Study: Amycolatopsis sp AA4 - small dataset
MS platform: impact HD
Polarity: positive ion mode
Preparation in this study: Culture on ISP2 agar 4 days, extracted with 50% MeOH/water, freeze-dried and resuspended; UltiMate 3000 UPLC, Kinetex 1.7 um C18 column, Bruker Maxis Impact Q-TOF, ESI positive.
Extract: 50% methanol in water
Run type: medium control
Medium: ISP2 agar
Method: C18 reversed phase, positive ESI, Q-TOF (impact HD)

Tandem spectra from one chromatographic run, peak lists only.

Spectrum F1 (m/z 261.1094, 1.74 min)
136.0515 100
107.0224 94
146.0365 58
188.0511 51
154.0513 45
70.0334 36
98.0314 31
155.0599 30
132.0559 19
144.0563 18

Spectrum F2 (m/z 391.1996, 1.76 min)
230.1223 100
307.1541 39
355.1779 36
164.0849 15
212.1116 15
116.0434 14
120.0545 13
308.1582 11
231.1271 10
242.0856 8

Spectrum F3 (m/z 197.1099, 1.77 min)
154.0515 100
124.0867 49
98.0316 42
197.1091 41
169.1131 33
70.0334 29
153.0432 18
72.0485 17
100.0470 14
141.1142 12

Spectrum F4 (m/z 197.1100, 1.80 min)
154.0516 100
124.0864 46
169.1129 46
197.1098 41
70.0331 40
98.0317 33
141.1146 20
153.0440 18
72.0490 11
100.0475 11

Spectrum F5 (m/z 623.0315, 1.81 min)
623.0316 100
540.0040 90
477.9847 36
558.0154 27
455.9827 16
475.9904 16
393.9630 16
413.9699 12
415.9670 11
331.9436 9

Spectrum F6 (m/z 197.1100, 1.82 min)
154.0513 100
124.0869 44
197.1097 38
70.0331 36
169.1120 34
98.0323 28
141.1149 19
153.0445 15
100.0478 11
72.0491 9

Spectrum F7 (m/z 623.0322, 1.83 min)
623.0319 100
540.0037 87
477.9848 32
558.0159 25
393.9637 17
475.9921 17
455.9825 16
415.9676 11
541.0054 9
413.9704 9

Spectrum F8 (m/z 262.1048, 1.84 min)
188.0517 100
146.0370 63
120.0542 52
170.0384 35
159.0687 30
132.0561 25
144.0582 21
130.0398 20
142.0421 18
118.0384 13

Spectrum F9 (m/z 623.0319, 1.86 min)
623.0309 100
540.0045 81
477.9862 31
558.0130 28
455.9824 16
393.9615 15
475.9893 13
413.9713 12
331.9459 10
415.9654 9

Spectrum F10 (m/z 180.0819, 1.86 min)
121.0390 100
103.0261 65
91.0248 37
93.0404 18
77.0075 14
95.0201 9
122.0413 8
105.0196 7
120.0534 5
84.0512 5

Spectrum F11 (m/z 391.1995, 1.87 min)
230.1228 100
355.1771 27
307.1548 25
216.0704 16
212.1115 14
86.0666 13
129.0780 12
164.0852 12
248.1308 11
110.0432 10

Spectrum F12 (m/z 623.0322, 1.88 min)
623.0314 100
540.0034 86
477.9854 34
558.0150 29
475.9880 19
393.9630 17
455.9829 16
413.9734 13
331.9437 12
415.9667 11

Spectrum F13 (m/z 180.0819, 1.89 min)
121.0385 100
103.0274 22
93.0409 14
91.0249 13
95.0213 10
77.0082 9
105.0197 8
84.0507 7
140.9360 4
94.0347 3

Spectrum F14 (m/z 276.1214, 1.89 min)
188.0513 100
146.0382 56
159.0698 19
189.0532 13
144.0561 11
110.0433 11
129.0771 10
205.0789 9
169.0544 8
84.0513 8

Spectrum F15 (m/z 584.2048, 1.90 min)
325.0896 100
437.1447 31
454.1324 27
147.0356 25
326.0928 24
566.1896 18
177.0128 17
231.0258 15
327.0883 15
379.1018 14

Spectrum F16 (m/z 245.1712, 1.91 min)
86.0661 100
130.0398 64
84.0500 45
70.0337 20
120.0571 11
129.0766 10
132.0788 8
69.0360 8
110.0433 6
141.0813 6

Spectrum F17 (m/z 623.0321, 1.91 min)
623.0312 100
540.0033 86
477.9846 29
558.0145 27
393.9634 20
475.9906 20
455.9843 13
415.9649 12
413.9689 10
541.0074 9

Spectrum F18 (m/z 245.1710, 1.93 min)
86.0667 100
130.0401 19
84.0502 14
69.0365 7
87.0666 3
129.0777 3
132.0777 3

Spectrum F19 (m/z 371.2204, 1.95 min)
129.0775 100
240.1196 37
371.2187 23
86.0669 18
84.0506 16
258.1309 15
130.0629 10
223.0906 10
70.0323 9
183.1299 8

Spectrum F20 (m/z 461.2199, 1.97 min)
245.0973 100
187.1245 49
86.0658 39
201.1057 33
129.0777 30
247.1137 20
229.1031 17
70.0339 14
246.1017 14
215.0873 11

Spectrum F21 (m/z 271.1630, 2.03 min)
112.0607 100
271.1624 92
84.0507 41
228.1541 39
129.0775 34
70.0328 32
110.0448 25
208.1249 23
254.1337 22
225.1526 20

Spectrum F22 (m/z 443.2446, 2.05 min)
231.0824 100
129.0778 30
86.0666 27
185.1449 23
70.0330 19
84.0499 15
136.0506 13
229.1386 13
245.0980 12
217.1021 12

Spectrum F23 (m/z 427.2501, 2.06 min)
217.1026 100
314.1591 40
129.0774 38
86.0666 34
183.1283 31
70.0339 26
130.0267 19
343.1561 19
84.0497 18
110.0445 17

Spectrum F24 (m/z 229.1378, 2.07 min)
212.0202 100
84.0494 21
158.0072 21
108.0176 20
158.0736 18
70.0327 16
168.0598 13
86.0675 12
143.0510 10
125.0460 10

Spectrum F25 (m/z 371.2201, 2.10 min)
129.0774 100
240.1182 34
178.0509 25
371.2193 21
258.1296 19
222.1064 14
238.0785 13
86.0669 12
197.1096 11
84.0505 9

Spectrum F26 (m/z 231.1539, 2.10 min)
212.0200 100
158.0053 43
108.0170 17
70.0326 15
213.0233 12
84.0513 10
72.0503 10
125.0455 8
186.0394 8
143.0493 7

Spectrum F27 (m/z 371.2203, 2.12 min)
129.0774 100
84.0513 30
240.1175 18
222.1072 8
258.1303 8
371.2180 8
130.0802 8
86.0669 7
127.0613 7
223.0905 6

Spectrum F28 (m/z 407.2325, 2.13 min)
230.1226 100
323.1861 93
212.1109 49
164.0852 38
196.1140 31
371.2092 21
353.1964 19
324.1881 17
129.0784 17
110.0440 13

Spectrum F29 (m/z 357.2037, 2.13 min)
187.0879 100
129.0778 56
84.0511 45
70.0334 45
143.0956 33
229.1401 27
110.0441 23
86.0665 22
199.0887 22
112.0509 15

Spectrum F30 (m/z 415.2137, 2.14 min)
229.1391 100
129.0776 28
70.0325 24
159.0557 19
230.1393 15
86.0661 14
84.0511 13
141.0412 13
183.1296 12
110.0443 10
